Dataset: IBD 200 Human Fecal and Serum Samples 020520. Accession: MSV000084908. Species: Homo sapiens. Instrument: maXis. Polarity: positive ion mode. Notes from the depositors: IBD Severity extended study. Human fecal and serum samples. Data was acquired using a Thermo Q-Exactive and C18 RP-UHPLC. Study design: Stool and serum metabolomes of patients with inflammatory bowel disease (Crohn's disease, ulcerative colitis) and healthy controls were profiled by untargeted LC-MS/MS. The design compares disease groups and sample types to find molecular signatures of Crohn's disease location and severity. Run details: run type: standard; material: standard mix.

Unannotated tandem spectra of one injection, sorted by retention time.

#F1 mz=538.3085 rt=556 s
89.062, 1882; 223.061, 1598; 235.811, 1663; 282.279, 1532; 323.830, 1620; 360.270, 1445; 360.319, 1642; 361.325, 1532; 422.287, 1357; 444.319, 2232;
450.244, 1970; 455.314, 1423; 481.254, 1291; 508.269, 1729; 512.947, 1488; 513.339, 1357; 527.209, 1291; 534.181, 1467; 535.256, 3764; 535.342, 1686;
536.254, 1313; 536.604, 10000

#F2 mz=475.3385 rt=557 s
89.061, 6381; 136.076, 4350; 153.003, 4858; 189.863, 3786; 194.995, 3219; 251.046, 4237; 293.176, 3446; 307.107, 5593; 363.172, 3276; 399.084, 3219;
409.265, 5479; 447.215, 4631; 472.247, 6779; 472.752, 10000; 473.203, 4915; 473.258, 4688; 473.304, 6438; 473.399, 3219

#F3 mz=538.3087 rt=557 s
89.059, 2593; 133.085, 3772; 144.075, 2854; 188.102, 1518; 192.094, 1938; 299.308, 2985; 355.065, 1859; 371.123, 1677; 378.104, 1677; 451.198, 1571;
481.254, 3797; 494.768, 2409; 523.029, 1729; 535.780, 1859; 536.247, 2462; 536.607, 10000

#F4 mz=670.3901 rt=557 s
89.059, 3163; 121.014, 4515; 133.087, 8899; 177.115, 10000; 187.091, 3249; 188.102, 3882; 232.128, 4598; 265.134, 3627; 318.166, 3163; 338.338, 9237;
339.226, 3038; 391.307, 7172; 507.411, 6373; 516.797, 3163; 613.331, 3417; 643.575, 4302; 644.578, 3627; 645.587, 4683; 667.328, 6917; 668.327, 4133;
668.527, 3163; 668.554, 3672

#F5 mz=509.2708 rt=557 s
80.950, 5590; 89.057, 5590; 123.043, 10000; 193.078, 6352; 218.040, 6352; 251.129, 6862; 283.261, 5424; 463.246, 6186; 506.331, 5167; 507.269, 8133

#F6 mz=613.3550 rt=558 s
89.058, 1703; 166.089, 2488; 178.118, 714; 188.103, 1107; 210.124, 846; 226.952, 762; 233.069, 1310; 251.086, 1274; 284.280, 1060; 287.848, 703;
305.177, 679; 322.175, 738; 355.069, 1655; 371.100, 1286; 525.287, 822; 582.311, 1691; 582.815, 1072; 586.330, 774; 610.340, 10000; 611.007, 1132;
611.325, 8978; 611.819, 1525

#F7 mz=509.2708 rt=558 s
123.044, 10000; 309.137, 7476; 318.856, 6265; 335.862, 6362; 420.189, 5859; 472.250, 8281; 472.780, 6060; 493.218, 6567; 506.262, 9194; 507.252, 9800;
507.302, 6968

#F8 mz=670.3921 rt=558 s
133.086, 7322; 137.008, 2792; 144.076, 2348; 157.083, 2294; 166.090, 4174; 175.097, 2458; 177.111, 10000; 210.113, 3066; 270.790, 2265; 338.337, 4587;
391.312, 2294; 392.303, 2127; 463.249, 2653; 538.291, 2184; 613.333, 3648; 626.571, 3040; 643.582, 4504; 644.581, 7348; 645.587, 3731; 667.323, 2542;
667.571, 2653; 668.350, 2873

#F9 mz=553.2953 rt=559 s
89.062, 1069; 133.085, 2061; 166.089, 1374; 181.079, 1008; 223.063, 870; 335.178, 1008; 356.070, 1573; 359.283, 1038; 451.234, 917; 497.247, 870;
507.271, 917; 513.608, 870; 550.276, 1511; 550.628, 10000; 551.271, 3023; 551.620, 4014

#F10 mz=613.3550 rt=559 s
89.061, 1854; 160.052, 992; 179.005, 976; 193.114, 1090; 223.087, 976; 237.110, 1383; 326.976, 1025; 524.147, 1008; 537.790, 927; 582.319, 2066;
610.334, 7333; 610.658, 2342; 610.830, 1431; 611.331, 10000; 611.663, 1057; 611.824, 2195

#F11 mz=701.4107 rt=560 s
89.061, 4195; 124.086, 1964; 133.087, 9609; 144.084, 2173; 166.092, 3510; 177.111, 5655; 210.117, 3810; 223.062, 2291; 232.131, 2381; 309.174, 2381;
358.093, 2023; 360.323, 2947; 516.285, 2142; 529.288, 2082; 567.325, 2440; 592.148, 1934; 643.594, 3005; 663.059, 2202; 671.383, 2529; 698.362, 3332;
699.140, 2470; 699.371, 10000

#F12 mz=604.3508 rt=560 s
89.062, 1113; 133.088, 2775; 144.077, 901; 177.114, 888; 188.102, 1366; 270.889, 845; 291.124, 803; 389.906, 859; 601.288, 1493; 601.336, 5477;
601.397, 1832; 601.472, 10000; 601.664, 2760; 601.807, 1169; 601.996, 2718; 602.484, 5394; 602.559, 803

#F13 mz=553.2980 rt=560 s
89.059, 2342; 133.085, 1398; 137.061, 1536; 177.111, 1693; 195.101, 1830; 294.150, 1122; 353.179, 1240; 498.934, 1398; 507.278, 1457; 510.437, 1653;
511.290, 1181; 516.271, 1614; 550.273, 1693; 550.620, 10000; 551.285, 1496; 551.344, 1260; 551.627, 7006

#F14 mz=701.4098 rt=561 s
73.029, 2057; 89.061, 5424; 102.071, 2518; 133.085, 4984; 144.077, 5269; 166.089, 2492; 177.114, 2878; 188.102, 5293; 193.785, 2057; 206.791, 2004;
221.135, 2569; 232.130, 2235; 251.078, 2286; 394.231, 1850; 553.331, 1978; 626.344, 2057; 642.341, 1722; 657.374, 2160; 663.559, 2185; 699.369, 10000;
699.460, 1927; 699.712, 2057

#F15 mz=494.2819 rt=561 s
89.060, 4329; 388.983, 3350; 435.208, 2939; 437.232, 10000; 479.226, 3042; 491.232, 2939; 491.316, 9382; 492.257, 4432; 492.318, 6857

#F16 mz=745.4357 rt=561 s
89.061, 2551; 102.069, 4276; 122.064, 2392; 133.084, 5020; 144.075, 5806; 161.082, 2471; 166.092, 4628; 177.110, 8357; 221.139, 4276; 309.164, 2392;
331.846, 2746; 416.028, 3138; 435.209, 2668; 470.262, 2590; 472.760, 2275; 503.040, 2432; 525.292, 2432; 611.334, 3255; 615.315, 2471; 657.360, 3492;
742.384, 2471; 743.391, 10000

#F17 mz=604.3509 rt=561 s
89.060, 2270; 133.085, 1352; 144.074, 2254; 179.000, 2403; 213.011, 1002; 221.149, 1102; 249.079, 1052; 267.124, 1569; 268.976, 985; 315.175, 1436;
475.238, 1019; 494.267, 1102; 541.256, 1819; 543.435, 1135; 600.817, 1185; 601.324, 4924; 601.482, 10000; 601.662, 6260; 601.992, 2604; 602.298, 2838;
602.330, 2872; 602.486, 8028

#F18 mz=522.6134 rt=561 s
123.039, 3863; 133.085, 5852; 177.115, 4262; 299.054, 3410; 461.248, 4034; 465.248, 6308; 481.245, 3524; 486.246, 3353; 494.265, 10000; 502.254, 4091;
520.268, 7556

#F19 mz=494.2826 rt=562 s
279.124, 5641; 423.199, 3742; 437.229, 6687; 459.239, 4233; 491.249, 10000; 491.322, 8344; 492.256, 5519; 492.315, 5397

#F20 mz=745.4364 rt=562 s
69.048, 2201; 89.060, 7301; 102.067, 2240; 133.085, 9770; 144.079, 5792; 149.087, 2278; 166.084, 2511; 177.114, 4636; 199.118, 2703; 210.115, 5100;
235.081, 2511; 249.100, 2318; 303.911, 2743; 321.122, 2703; 347.169, 3128; 481.252, 2703; 538.790, 2975; 554.201, 2240; 613.323, 2665; 716.519, 2201;
743.405, 10000; 743.755, 2588

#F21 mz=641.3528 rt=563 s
89.058, 3286; 91.068, 1192; 121.014, 10000; 124.086, 1368; 133.090, 2496; 137.009, 5378; 153.006, 2271; 155.017, 1095; 166.088, 1111; 283.260, 3188;
286.810, 1079; 311.291, 1143; 373.293, 3318; 391.303, 7409; 392.306, 1900; 523.296, 1095; 525.305, 1127; 538.298, 1127; 570.356, 1192; 604.823, 1337;
625.572, 1514; 639.340, 1803

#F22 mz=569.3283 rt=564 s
89.061, 1222; 97.068, 1256; 102.070, 1001; 184.893, 1019; 207.056, 968; 335.096, 1070; 422.789, 1036; 538.290, 1952; 551.267, 1154; 566.276, 1901;
567.295, 10000

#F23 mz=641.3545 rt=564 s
121.013, 8174; 122.013, 1360; 137.009, 6383; 144.077, 3820; 153.001, 4081; 171.016, 2910; 177.111, 2668; 232.128, 1412; 283.256, 1239; 311.290, 2685;
343.182, 1222; 373.292, 2875; 391.305, 10000; 392.303, 2254; 535.047, 1257; 569.312, 1670; 616.350, 1532; 625.577, 1807; 627.578, 1239; 638.852, 2118;
639.333, 2238; 639.429, 1842

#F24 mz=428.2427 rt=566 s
90.978, 4965; 171.100, 4370; 181.084, 7349; 226.095, 4173; 282.048, 4038; 290.976, 4107; 378.993, 4239; 425.357, 10000; 426.204, 3906; 426.362, 4304

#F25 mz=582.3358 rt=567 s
102.064, 3426; 177.114, 5140; 195.100, 2590; 232.127, 3188; 410.895, 3346; 500.907, 2310; 525.292, 10000; 546.286, 3266; 572.723, 2310; 579.296, 2908;
580.312, 4940; 580.370, 3228; 580.474, 2510

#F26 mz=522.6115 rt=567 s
89.060, 5624; 90.979, 2719; 184.071, 2627; 225.070, 2812; 284.329, 3410; 290.156, 2812; 451.742, 2765; 516.287, 2949; 520.258, 10000; 520.321, 2812

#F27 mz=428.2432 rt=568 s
134.992, 8584; 227.086, 5759; 258.825, 7073; 365.227, 6464; 403.228, 7073; 410.334, 6159; 425.211, 10000

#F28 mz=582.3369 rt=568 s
133.086, 7909; 177.113, 5144; 253.112, 3786; 263.226, 3447; 311.145, 6611; 375.195, 3841; 415.031, 3389; 437.233, 3502; 525.284, 8192; 552.143, 3615;
567.632, 5596; 579.316, 6385; 579.376, 4293; 579.800, 4125; 580.303, 10000; 580.366, 3276

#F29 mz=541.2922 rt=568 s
144.077, 659; 166.089, 773; 173.077, 545; 177.114, 677; 244.147, 545; 248.800, 545; 283.264, 518; 311.294, 887; 331.174, 571; 360.319, 536;
409.220, 518; 477.263, 694; 481.260, 3191; 482.266, 624; 497.290, 536; 516.283, 870; 523.273, 1890; 538.291, 10000; 538.606, 835; 538.790, 4797;
539.270, 4824

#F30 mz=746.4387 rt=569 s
144.074, 5310; 177.109, 7902; 178.115, 2990; 188.097, 5400; 210.117, 6024; 225.788, 2677; 232.131, 4016; 307.154, 3124; 328.029, 2857; 552.299, 2902;
555.884, 2812; 644.985, 3482; 682.525, 3035; 698.502, 4331; 714.413, 3571; 714.893, 2767; 742.897, 2767; 743.411, 9016; 744.394, 10000; 744.531, 2857;
744.604, 2857; 744.921, 3659

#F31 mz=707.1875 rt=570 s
89.060, 2841; 102.067, 2107; 133.085, 2363; 166.092, 1770; 221.115, 1665; 223.063, 4868; 224.066, 1910; 225.051, 2550; 299.063, 2783; 300.063, 2177;
301.055, 3820; 355.070, 10000; 356.068, 5913; 357.065, 8467; 358.064, 3307; 359.027, 3038; 360.032, 3179; 361.023, 3110; 371.096, 1677; 372.101, 3736;
373.098, 5054; 431.089, 2539

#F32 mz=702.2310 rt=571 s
73.047, 972; 223.063, 3896; 224.063, 955; 225.059, 797; 281.051, 2142; 285.010, 1945; 297.080, 1328; 299.064, 2062; 341.018, 1903; 355.068, 10000;
356.068, 4421; 357.063, 1436; 359.028, 2732; 360.030, 1152; 371.099, 3879; 372.105, 928; 373.092, 1032; 429.086, 2703; 430.087, 1238; 431.091, 907;
445.111, 1295; 699.369, 907

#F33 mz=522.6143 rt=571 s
97.069, 5883; 139.058, 4247; 163.030, 5097; 251.083, 3789; 262.123, 6338; 321.121, 6666; 370.164, 3987; 395.216, 4706; 410.262, 4314; 435.197, 4706;
463.256, 4769; 504.936, 4247; 507.417, 10000; 519.894, 4378; 520.277, 8562

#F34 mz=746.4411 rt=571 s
87.045, 4896; 89.059, 10000; 133.086, 7982; 144.076, 3745; 166.090, 6089; 177.113, 5390; 195.100, 2717; 210.123, 3126; 250.801, 2921; 265.156, 4239;
332.344, 3170; 408.253, 2673; 419.218, 3170; 613.331, 3126; 697.494, 2881; 707.544, 3085; 714.406, 2962; 715.524, 2881; 743.393, 3991; 744.364, 5718;
744.515, 3827; 744.907, 4733

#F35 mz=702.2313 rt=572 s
73.046, 1693; 89.058, 1038; 177.113, 913; 223.062, 4052; 266.996, 1593; 281.051, 1322; 285.010, 2088; 297.080, 1383; 299.063, 3561; 341.017, 1894;
355.069, 10000; 356.067, 2705; 357.066, 1537; 359.028, 3818; 360.027, 887; 371.100, 2959; 373.088, 935; 429.085, 2571; 430.088, 1128; 431.089, 1055;
699.368, 1607; 700.370, 866

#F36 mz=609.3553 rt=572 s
89.058, 4447; 133.087, 8216; 144.077, 5025; 155.091, 4608; 267.119, 3192; 328.108, 3402; 355.060, 3297; 410.271, 3035; 437.229, 2983; 481.257, 3924;
493.276, 3297; 525.272, 7642; 543.980, 4344; 582.313, 3402; 586.657, 3873; 607.323, 10000

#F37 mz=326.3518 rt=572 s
74.060, 5000; 105.073, 2824; 121.013, 4167; 208.941, 2918; 284.330, 10000; 290.102, 2777

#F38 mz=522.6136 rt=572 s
97.063, 4402; 123.115, 5409; 124.085, 4212; 133.083, 10000; 209.089, 3710; 237.110, 4717; 277.098, 3836; 309.970, 4591; 388.128, 4149; 461.412, 4149;
465.237, 5595; 507.231, 4212; 519.301, 6037

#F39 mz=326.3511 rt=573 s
71.087, 1318; 74.060, 10000; 85.102, 818; 102.092, 576; 116.106, 542; 123.081, 617; 137.006, 668; 146.021, 526; 190.944, 509; 228.131, 492;
239.111, 509; 282.313, 826; 284.333, 4853; 285.334, 1209

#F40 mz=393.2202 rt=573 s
111.078, 410; 149.026, 793; 167.036, 480; 171.013, 522; 173.013, 549; 183.046, 452; 190.930, 473; 199.015, 403; 210.920, 424; 227.946, 487;
231.103, 417; 242.945, 438; 245.115, 452; 250.969, 480; 251.090, 549; 256.095, 473; 279.121, 431; 287.141, 417; 303.133, 501; 333.123, 508;
379.305, 612; 391.205, 10000

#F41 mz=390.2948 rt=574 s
83.085, 5123; 85.101, 7838; 111.118, 6727; 133.084, 10000; 137.006, 9565; 153.003, 7773; 176.955, 5185; 194.958, 6604; 219.097, 4380; 241.127, 7468;
248.990, 5308; 257.030, 3886; 331.082, 4380; 335.184, 5308; 347.169, 3948; 348.758, 4630; 358.194, 5494; 366.766, 7649; 369.135, 4133; 375.771, 7591;
388.306, 4938; 388.389, 4445

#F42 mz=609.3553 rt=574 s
89.060, 5322; 95.086, 6022; 133.087, 7134; 166.093, 6140; 177.109, 3567; 224.098, 3333; 295.150, 4269; 336.967, 3801; 350.192, 3917; 466.750, 3567;
525.302, 6608; 529.200, 3624; 552.307, 3449; 575.321, 3976; 582.817, 5145; 586.459, 4969; 605.829, 6899; 606.311, 4328; 607.319, 10000

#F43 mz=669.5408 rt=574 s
89.059, 1543; 102.067, 1831; 121.014, 2047; 133.085, 2782; 153.006, 1326; 232.131, 2118; 254.141, 2595; 309.166, 1283; 359.023, 1744; 391.305, 5261;
429.090, 1556; 483.270, 1383; 613.330, 1629; 616.003, 1427; 625.579, 1889; 626.567, 2623; 643.582, 10000; 644.581, 4181; 646.588, 1240; 666.394, 1657;
666.568, 2897; 667.318, 1341

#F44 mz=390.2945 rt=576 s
121.014, 4221; 125.133, 4394; 137.006, 6650; 153.004, 7053; 166.946, 4566; 176.948, 8381; 223.117, 4682; 232.125, 8150; 233.149, 6592; 241.130, 10000;
250.135, 6358; 263.977, 4566; 287.055, 4509; 299.061, 6301; 300.078, 5667; 341.104, 4221; 357.765, 9079; 359.268, 4336; 361.274, 4509; 363.159, 4221;
367.265, 4509; 375.159, 4163

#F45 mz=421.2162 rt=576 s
149.023, 3350; 150.026, 3900; 224.132, 3680; 350.274, 4393; 359.279, 3954; 375.197, 3789; 376.281, 5218; 394.300, 10000; 395.301, 3187; 419.185, 7417

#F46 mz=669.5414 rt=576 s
73.028, 1853; 89.060, 1443; 133.088, 2398; 166.094, 3157; 177.110, 1871; 232.127, 2827; 254.144, 1482; 339.231, 2203; 359.032, 1618; 379.219, 1540;
392.306, 1930; 429.086, 3451; 507.413, 2359; 625.581, 1871; 626.582, 1482; 643.586, 10000; 644.586, 7563; 645.586, 2631; 666.568, 2437; 666.629, 2066;
667.329, 2612; 667.515, 1501

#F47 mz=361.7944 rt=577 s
109.100, 2419; 127.095, 1863; 214.121, 3008; 215.127, 3595; 233.140, 6893; 242.149, 4805; 243.143, 3824; 275.197, 2712; 303.140, 3139; 305.137, 2059;
313.125, 1961; 341.266, 5163; 347.166, 10000; 350.274, 2680; 355.264, 1863; 359.196, 4771; 359.277, 4936; 360.285, 2451

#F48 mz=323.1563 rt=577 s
74.061, 7900; 96.987, 1686; 100.971, 2219; 115.965, 1835; 123.041, 2219; 284.323, 2041; 303.140, 10000; 321.153, 5088

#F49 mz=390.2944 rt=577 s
118.998, 4582; 123.047, 5936; 140.006, 4773; 140.031, 4904; 175.952, 7484; 177.112, 4773; 210.957, 4582; 214.120, 4582; 223.114, 7867; 224.075, 4451;
226.948, 5096; 233.120, 4646; 234.925, 4968; 241.124, 10000; 248.989, 6903; 277.028, 4646; 279.118, 4387; 289.000, 4451; 360.996, 4192; 388.291, 5677;
388.356, 9738; 388.389, 4387

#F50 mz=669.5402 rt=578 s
87.044, 2310; 89.059, 1978; 133.086, 2023; 144.077, 2067; 153.004, 1934; 166.090, 2200; 232.134, 1845; 339.233, 1756; 341.164, 2178; 354.083, 1778;
391.301, 7822; 463.247, 2134; 507.410, 1889; 613.331, 4134; 625.572, 3399; 643.582, 10000; 644.586, 5510; 645.589, 2644; 667.324, 2666; 667.454, 1778;
667.502, 2755; 667.863, 1756

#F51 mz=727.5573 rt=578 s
89.057, 3645; 133.087, 4341; 144.077, 4861; 166.093, 4131; 177.108, 4341; 221.138, 3091; 232.125, 3125; 233.067, 3057; 254.145, 3784; 276.153, 2917;
417.955, 2568; 569.298, 3057; 657.363, 6875; 681.528, 10000; 682.534, 5522; 683.534, 4270; 685.430, 9790; 692.873, 2639; 692.924, 2744; 699.535, 4966;
706.552, 3750; 727.551, 4895

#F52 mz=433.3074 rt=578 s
133.088, 2739; 153.003, 1270; 164.985, 3943; 165.988, 2094; 179.001, 10000; 179.999, 2896; 180.980, 3875; 194.994, 3186; 195.998, 1515; 197.072, 1515;
198.986, 2874; 214.009, 1313; 216.981, 1782; 229.004, 2094; 230.000, 1604; 233.015, 1670; 249.078, 1826; 250.081, 1337; 337.124, 1403; 407.301, 1448

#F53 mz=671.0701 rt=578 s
133.086, 1794; 157.085, 534; 161.080, 424; 166.089, 656; 177.114, 412; 188.101, 825; 232.128, 691; 253.104, 406; 274.145, 447; 338.343, 517;
391.306, 546; 392.301, 621; 405.731, 383; 507.425, 383; 560.302, 401; 607.985, 482; 613.333, 1208; 644.601, 569; 645.578, 627; 646.039, 418;
669.336, 1725; 669.519, 10000

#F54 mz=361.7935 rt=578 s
121.060, 4033; 149.024, 3667; 215.128, 4346; 224.137, 5658; 227.105, 3720; 233.140, 6705; 257.108, 2985; 277.144, 3980; 301.104, 4033; 305.156, 6283;
319.152, 3404; 341.156, 3562; 341.270, 3615; 347.167, 10000; 350.273, 8748; 359.276, 7961; 360.168, 3247

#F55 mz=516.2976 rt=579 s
102.068, 1428; 133.090, 2445; 177.113, 2154; 201.110, 1961; 211.098, 1428; 269.039, 1404; 277.143, 1550; 281.081, 1477; 341.153, 1694; 425.220, 1477;
468.262, 1379; 494.361, 2784; 513.275, 10000; 513.426, 2129; 513.499, 3438; 513.608, 7238; 513.936, 3993; 514.275, 2759; 514.508, 1501

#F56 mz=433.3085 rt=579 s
137.006, 2388; 153.005, 3015; 164.982, 4775; 179.002, 10000; 179.998, 5464; 180.979, 3044; 181.005, 1761; 181.048, 2954; 192.978, 2328; 194.998, 7373;
196.974, 3284; 197.013, 4119; 198.992, 6479; 210.989, 2866; 213.007, 3313; 228.999, 4180; 241.943, 3284; 248.992, 2059; 259.055, 2478; 263.095, 3284;
265.026, 2059; 306.181, 1881

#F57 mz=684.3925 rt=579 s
89.061, 3257; 133.082, 2119; 144.077, 2661; 157.088, 1418; 166.091, 1997; 177.112, 3835; 188.102, 2119; 210.119, 1874; 249.144, 1523; 355.071, 1401;
391.310, 2820; 429.086, 1436; 613.334, 1874; 614.330, 1611; 643.584, 5186; 648.841, 1401; 662.551, 7109; 663.056, 10000; 663.558, 3906; 664.047, 2661;
672.053, 2400; 682.374, 1471

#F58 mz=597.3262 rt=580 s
170.970, 2367; 179.000, 5834; 180.978, 3020; 194.998, 5018; 196.971, 3265; 210.117, 2775; 229.002, 2530; 237.110, 5385; 311.153, 2857; 377.245, 2775;
428.246, 2489; 516.275, 3183; 525.284, 2896; 526.286, 3142; 560.303, 2571; 578.942, 2408; 594.301, 10000; 595.256, 2734; 595.297, 3795; 595.397, 2367;
595.450, 3061

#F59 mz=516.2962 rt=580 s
89.061, 3676; 123.039, 2402; 133.084, 3463; 181.078, 3145; 221.137, 2332; 339.836, 2297; 475.392, 2227; 495.369, 2756; 513.276, 10000; 513.510, 4312;
513.617, 6680; 513.946, 3676; 514.271, 2721; 514.510, 3109

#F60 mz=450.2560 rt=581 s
120.065, 4825; 163.075, 5175; 243.101, 4546; 261.148, 4546; 333.202, 4966; 389.253, 4123; 391.206, 6433; 393.207, 6014; 394.214, 4055; 395.192, 4893;
435.221, 5945; 447.221, 10000; 447.294, 4546; 448.218, 6082; 448.263, 4756; 448.295, 9367

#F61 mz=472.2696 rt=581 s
102.065, 4316; 133.087, 6368; 177.109, 4042; 221.105, 4590; 255.125, 4657; 269.007, 4316; 356.125, 4383; 363.171, 10000; 433.295, 6234; 469.199, 5547;
469.292, 4109; 469.752, 6164; 470.227, 5891

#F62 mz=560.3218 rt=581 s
133.085, 4239; 177.112, 3194; 265.171, 1851; 370.183, 2119; 391.207, 2329; 404.212, 2089; 504.300, 1999; 513.278, 1702; 516.274, 2746; 533.155, 1791;
557.303, 5851; 557.424, 1910; 557.640, 10000; 557.972, 3461; 558.246, 2895; 558.322, 4120

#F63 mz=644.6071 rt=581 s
73.029, 703; 121.013, 4858; 133.086, 530; 137.009, 4585; 138.008, 850; 144.082, 703; 153.003, 3142; 171.014, 2712; 177.121, 648; 373.293, 2054;
374.293, 804; 391.210, 986; 391.304, 3179; 392.305, 2448; 537.285, 539; 553.427, 548; 560.303, 694; 625.581, 530; 626.586, 1215; 641.332, 10000;
642.338, 4702; 642.515, 594
